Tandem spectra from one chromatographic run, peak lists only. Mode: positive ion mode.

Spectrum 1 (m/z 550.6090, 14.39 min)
50.0553(78) / 95.0937(100) / 206.1946(62) / 377.1950(62) / 396.9687(56) / 399.3040(56) / 496.2372(59) / 496.2689(59) /
514.4299(56) / 533.5404(56)

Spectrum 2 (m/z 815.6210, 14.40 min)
81.0259(43) / 221.0919(43) / 325.0267(48) / 489.3314(64) / 508.3307(45) / 590.3982(100) / 705.1390(46) / 737.7230(46) /
751.5466(93) / 770.5427(61)

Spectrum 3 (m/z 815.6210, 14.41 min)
176.1591(61) / 321.1299(55) / 349.2691(100) / 426.0497(61) / 457.3070(64) / 565.3417(64) / 655.4244(64) / 716.6204(70) /
739.5659(64)

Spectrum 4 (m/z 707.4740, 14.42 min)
186.1172(5) / 390.4511(9) / 469.2393(7) / 495.3240(6) / 505.7421(6) / 567.4080(10) / 663.4590(100) / 666.4582(7) /
667.5386(7) / 679.4296(8)

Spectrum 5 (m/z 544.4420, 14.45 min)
189.0749(61) / 375.2518(46) / 467.3061(59) / 527.2123(100) / 536.2756(52)

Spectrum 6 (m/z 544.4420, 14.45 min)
89.0623(72) / 107.9670(47) / 133.0892(100) / 290.8446(38) / 349.1635(53) / 441.1515(38) / 447.8665(40)

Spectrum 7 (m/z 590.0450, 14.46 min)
329.2388(50) / 396.1036(68) / 405.0785(58) / 432.8331(100) / 437.2845(70) / 457.0745(63) / 464.3872(52) / 505.4336(70) /
529.5123(52) / 573.4956(55)

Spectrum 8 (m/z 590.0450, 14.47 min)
138.0953(68) / 241.2214(52) / 331.2209(100) / 419.2519(68) / 437.1919(55) / 449.3170(43) / 500.1405(37) / 508.6836(46) /
517.3016(37) / 585.2779(55)

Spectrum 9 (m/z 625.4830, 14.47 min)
135.0826(14) / 231.9956(32) / 301.2119(23) / 329.1897(20) / 523.9933(20) / 541.4266(33) / 563.3796(14) / 584.5195(20) /
625.4851(100)

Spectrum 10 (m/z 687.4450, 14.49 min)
131.0855(35) / 292.1078(100) / 429.1059(39) / 430.1081(35) / 472.3664(37) / 503.2999(39) / 621.4105(47) / 651.4296(42) /
653.5042(72) / 660.3967(44)

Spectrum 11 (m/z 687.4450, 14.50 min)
178.1306(62) / 238.1583(46) / 279.1121(50) / 342.0131(48) / 353.2128(46) / 370.0166(58) / 432.0885(100) / 563.3833(87) /
604.9481(54) / 613.5037(62)

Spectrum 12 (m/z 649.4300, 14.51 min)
129.0526(56) / 225.1101(64) / 271.0982(56) / 347.2468(46) / 375.1281(62) / 445.7743(100) / 633.5976(56)

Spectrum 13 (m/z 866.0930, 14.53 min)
283.3104(5) / 395.2548(6) / 397.2068(5) / 461.1277(6) / 606.9827(10) / 786.0341(6) / 807.0604(7) / 825.7690(5) /
843.9148(7) / 866.1031(100)

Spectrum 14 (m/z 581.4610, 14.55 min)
88.0810(41) / 132.0078(39) / 224.1999(49) / 239.1497(41) / 282.2831(35) / 325.3172(45) / 328.0030(43) / 554.3433(100) /
560.1238(39) / 570.4285(41)

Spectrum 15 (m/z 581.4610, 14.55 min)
91.0534(44) / 282.1939(100) / 435.1447(61) / 468.3065(56) / 541.4056(44) / 544.3859(56) / 554.3348(67) / 554.4444(65) /
563.5560(50) / 565.3627(39)

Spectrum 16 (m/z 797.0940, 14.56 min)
161.0192(4) / 231.1682(4) / 259.1657(4) / 337.2487(8) / 713.4836(4) / 729.9959(5) / 770.5436(4) / 779.5157(5) /
797.0956(100)

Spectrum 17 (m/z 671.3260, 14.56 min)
244.1584(46) / 262.9042(39) / 408.2679(54) / 459.2769(48) / 471.0235(37) / 525.3306(59) / 626.6720(37) / 630.3856(54) /
638.6860(100) / 654.6242(37)

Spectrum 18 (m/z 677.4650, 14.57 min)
271.8360(31) / 405.3090(31) / 416.3065(58) / 570.7095(35) / 582.1476(38) / 585.3807(42) / 600.5179(39) / 615.4574(39) /
662.1024(34) / 677.4554(100)

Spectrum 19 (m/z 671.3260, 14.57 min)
362.9879(34) / 400.2156(37) / 429.2917(40) / 445.2822(32) / 453.3042(48) / 459.2903(38) / 515.0771(62) / 554.4264(32) /
555.4315(100) / 626.1233(38)

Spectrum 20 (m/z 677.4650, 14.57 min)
155.0312(27) / 187.0753(27) / 195.1394(32) / 412.9292(100) / 421.2596(29) / 603.3469(29) / 615.4602(41) / 631.5242(30) /
660.2216(44) / 664.8331(53)

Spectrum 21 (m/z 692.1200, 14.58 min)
169.0554(68) / 235.1277(30) / 319.2741(38) / 516.7601(59) / 567.4126(100) / 607.5559(30) / 624.2728(39) / 624.6016(29) /
654.3902(30) / 665.4685(64)

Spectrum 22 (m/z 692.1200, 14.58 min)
206.1289(100) / 232.1861(42) / 253.1036(27) / 259.1217(27) / 349.2384(29) / 435.2677(71) / 437.0729(32) / 506.3452(30) /
547.4610(55) / 651.1912(48)

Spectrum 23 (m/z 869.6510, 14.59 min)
157.1278(10) / 233.1759(5) / 505.3473(8) / 534.3721(6) / 613.6043(6) / 621.4506(7) / 628.4221(6) / 794.4569(6) /
823.5637(7) / 869.6462(100)

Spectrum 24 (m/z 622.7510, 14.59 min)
115.0745(50) / 127.0686(45) / 175.1415(100) / 432.2641(45) / 470.9519(45) / 534.3541(55) / 548.3458(45) / 585.3934(52) /
587.5258(45)

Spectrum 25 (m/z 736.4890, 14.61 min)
74.0964(27) / 115.0728(15) / 371.2330(15) / 429.7923(25) / 485.3389(17) / 555.3752(15) / 695.7362(37) / 696.4973(18) /
712.1561(16) / 736.4975(100)

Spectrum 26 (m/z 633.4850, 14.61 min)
296.1818(64) / 415.1009(68) / 532.3911(100) / 592.1436(64) / 597.5666(89)

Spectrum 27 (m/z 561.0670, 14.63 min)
236.1943(43) / 251.1390(100) / 315.8656(38) / 362.1142(43) / 440.9863(42) / 449.3698(49) / 462.5233(47)

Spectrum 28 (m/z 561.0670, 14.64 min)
120.9575(48) / 151.1479(45) / 213.1096(100) / 281.0588(66) / 331.1242(86) / 347.0901(50) / 472.4316(75) / 505.3518(52) /
521.4343(48) / 521.4664(95)

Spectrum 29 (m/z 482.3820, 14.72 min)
133.0862(13) / 177.1151(6) / 241.0517(10) / 369.1376(10) / 409.2160(6) / 437.2285(6) / 441.2917(37) / 441.3049(100) /
442.3058(20) / 465.3983(7)

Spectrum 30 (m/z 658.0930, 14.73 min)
133.0827(26) / 265.2775(32) / 319.2233(28) / 420.2636(32) / 658.1003(100)

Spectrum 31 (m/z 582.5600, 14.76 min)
281.2936(56) / 282.2806(42) / 282.2947(40) / 283.2828(23) / 299.3019(40) / 299.3155(23) / 300.3109(24) / 386.9611(12) /
449.1580(21) / 537.5306(100)

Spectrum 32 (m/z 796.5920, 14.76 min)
127.0710(5) / 133.0803(4) / 399.2385(10) / 450.3678(3) / 714.9576(4) / 720.4822(3) / 728.6360(6) / 738.5768(7) /
757.5206(8) / 796.6030(100)

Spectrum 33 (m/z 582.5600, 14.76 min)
253.2640(24) / 281.2846(32) / 281.2975(59) / 282.2732(32) / 282.2881(76) / 282.3021(33) / 299.3008(100) / 537.5438(67) /
538.5484(31) / 582.5686(34)

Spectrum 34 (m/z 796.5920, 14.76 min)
229.1442(38) / 423.0969(23) / 532.3409(21) / 559.5246(18) / 681.4508(12) / 697.3047(17) / 715.8316(13) / 729.6073(18) /
782.7749(13) / 796.5807(100)

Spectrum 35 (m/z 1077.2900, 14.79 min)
151.0456(46) / 282.0506(100) / 371.1139(40) / 373.1077(48) / 374.1055(60) / 433.0895(51) / 691.0553(92) / 781.7386(38) /
789.4590(43) / 980.1713(40)

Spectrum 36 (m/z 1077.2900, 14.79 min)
369.1317(78) / 431.0883(43) / 434.0854(55) / 446.1257(100) / 506.0697(49) / 516.8328(51) / 522.1309(55) / 760.8607(45) /
779.6776(57) / 848.5494(63)

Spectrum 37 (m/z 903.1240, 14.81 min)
397.4734(1) / 454.2018(1) / 539.1195(4) / 732.3129(1) / 761.5842(4) / 773.4944(1) / 784.3386(2) / 842.9168(1) /
895.0256(4) / 903.1237(100)

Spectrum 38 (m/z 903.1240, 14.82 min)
389.0445(2) / 526.1721(2) / 526.8022(2) / 576.2074(4) / 680.4701(2) / 716.5873(2) / 758.0245(6) / 800.7175(5) /
818.9236(2) / 903.1171(100)

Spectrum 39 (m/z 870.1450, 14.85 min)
173.1160(4) / 203.0684(7) / 546.5374(5) / 685.1935(5) / 714.4601(5) / 785.1518(7) / 785.5586(6) / 795.9466(5) /
815.7524(5) / 870.1486(100)

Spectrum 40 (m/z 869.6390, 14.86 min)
241.0618(6) / 272.1649(11) / 351.0375(6) / 427.8503(6) / 515.6210(6) / 726.4674(5) / 727.5602(6) / 784.9650(5) /
788.9495(11) / 869.6403(100)

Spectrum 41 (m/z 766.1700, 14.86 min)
217.0427(12) / 231.0711(16) / 240.8756(14) / 265.1047(14) / 360.2468(14) / 413.8994(15) / 684.9692(27) / 705.4817(15) /
729.1560(17) / 766.1786(100)

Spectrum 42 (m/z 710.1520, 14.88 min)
293.1542(100) / 389.2486(74) / 433.0679(82) / 468.3243(62) / 505.3330(97) / 505.3600(94) / 556.4754(85) / 621.4133(85) /
650.9765(65) / 665.4760(79)

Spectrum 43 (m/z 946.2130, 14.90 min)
344.0299(26) / 368.2393(35) / 494.2953(16) / 521.3271(16) / 594.1986(14) / 740.9830(14) / 781.5192(17) / 934.1275(14) /
946.2128(100)

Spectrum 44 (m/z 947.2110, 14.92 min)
157.1219(5) / 217.9317(11) / 442.1880(5) / 537.3607(11) / 608.9100(5) / 652.0173(5) / 865.9971(5) / 904.9630(5) /
914.1497(5) / 947.2079(100)

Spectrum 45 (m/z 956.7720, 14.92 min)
221.0957(4) / 367.1178(6) / 490.3860(5) / 788.3688(12) / 800.9454(5) / 956.7790(100)

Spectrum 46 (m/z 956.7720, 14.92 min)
267.0884(17) / 329.2000(20) / 481.0252(18) / 568.3395(29) / 579.7189(24) / 635.8534(20) / 742.6089(21) / 883.7199(22) /
889.8250(37) / 956.7824(100)

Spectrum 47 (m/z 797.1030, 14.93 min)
115.1098(6) / 147.0053(6) / 255.0298(6) / 273.1846(14) / 331.2321(15) / 511.3446(7) / 517.3428(9) / 756.0517(11) /
770.5058(8) / 797.1039(100)

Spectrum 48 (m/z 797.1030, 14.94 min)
110.0533(6) / 157.1218(8) / 283.2549(5) / 287.1359(10) / 301.0803(6) / 316.9381(7) / 375.2985(9) / 467.8180(7) /
723.6619(7) / 797.1121(100)

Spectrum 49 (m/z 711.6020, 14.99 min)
223.0384(63) / 298.2448(63) / 361.7630(100) / 432.7761(45) / 584.9565(77) / 664.8089(50) / 671.4657(45) / 711.5998(50)

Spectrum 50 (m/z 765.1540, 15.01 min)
283.2560(3) / 373.0845(3) / 376.0763(3) / 393.2483(5) / 485.0772(3) / 551.4892(5) / 577.5350(5) / 634.1465(3) /
720.5195(3) / 765.1618(100)

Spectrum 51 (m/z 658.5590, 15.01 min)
123.0392(19) / 133.0862(71) / 153.0495(19) / 320.2603(25) / 459.2841(33) / 491.2801(19) / 546.2057(100) / 584.9547(22) /
618.4095(20) / 629.7376(21)

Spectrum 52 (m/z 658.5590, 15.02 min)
131.0715(30) / 320.2668(37) / 362.2494(100) / 432.0218(29) / 459.2779(61) / 472.3961(27) / 519.4159(40) / 617.5133(47) /
629.7743(47) / 632.3211(36)

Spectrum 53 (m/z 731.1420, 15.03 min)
195.0045(49) / 341.1282(55) / 429.1249(43) / 430.1020(73) / 507.2792(100) / 547.3256(47) / 550.9294(43) / 619.4100(47) /
640.4551(94) / 690.5102(43)

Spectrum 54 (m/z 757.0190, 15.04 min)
269.2477(5) / 355.0703(7) / 401.1798(6) / 441.1578(9) / 449.2516(6) / 503.1155(8) / 559.5045(6) / 613.4884(6) /
717.5327(9) / 757.0274(100)

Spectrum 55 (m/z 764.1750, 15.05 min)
253.0061(46) / 281.0413(42) / 331.2173(38) / 371.1021(35) / 486.3994(67) / 507.0876(35) / 631.7952(42) / 747.5971(36) /
753.5179(45) / 764.1665(100)

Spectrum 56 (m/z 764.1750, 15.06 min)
245.0927(29) / 263.0311(36) / 371.0954(32) / 387.0831(82) / 387.2728(36) / 595.2750(67) / 612.9171(30) / 706.5874(30) /
723.9733(44) / 764.1645(100)

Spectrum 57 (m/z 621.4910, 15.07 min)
207.1255(45) / 227.2070(37) / 322.7184(46) / 381.2532(62) / 397.1136(43) / 429.1835(43) / 489.3423(46) / 575.4163(100) /
612.9274(50) / 613.4059(46)

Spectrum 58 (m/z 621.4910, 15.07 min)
352.0977(36) / 376.9984(26) / 389.2617(51) / 438.2884(100) / 450.4725(44) / 492.7379(32) / 530.3365(35) / 554.8760(30) /
576.2120(36) / 585.5104(27)

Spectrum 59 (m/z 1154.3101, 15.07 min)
345.0130(38) / 562.7162(40) / 664.5101(35) / 679.9399(58) / 800.0688(100) / 816.1342(69) / 1050.9545(38) / 1088.8170(56) /
1121.1473(63) / 1139.4579(44)

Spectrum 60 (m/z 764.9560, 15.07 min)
298.0807(59) / 355.0669(56) / 361.0637(69) / 466.3566(63) / 496.8269(66) / 517.0612(56) / 531.3658(59) / 547.3602(63) /
577.5386(63) / 683.9816(100)

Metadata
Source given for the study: cover crops
Preparation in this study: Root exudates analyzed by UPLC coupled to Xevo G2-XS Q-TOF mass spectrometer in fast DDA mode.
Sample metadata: material: root exudate
Dataset: CoverCrop RootExudates LCMS/MS DDA
Accession: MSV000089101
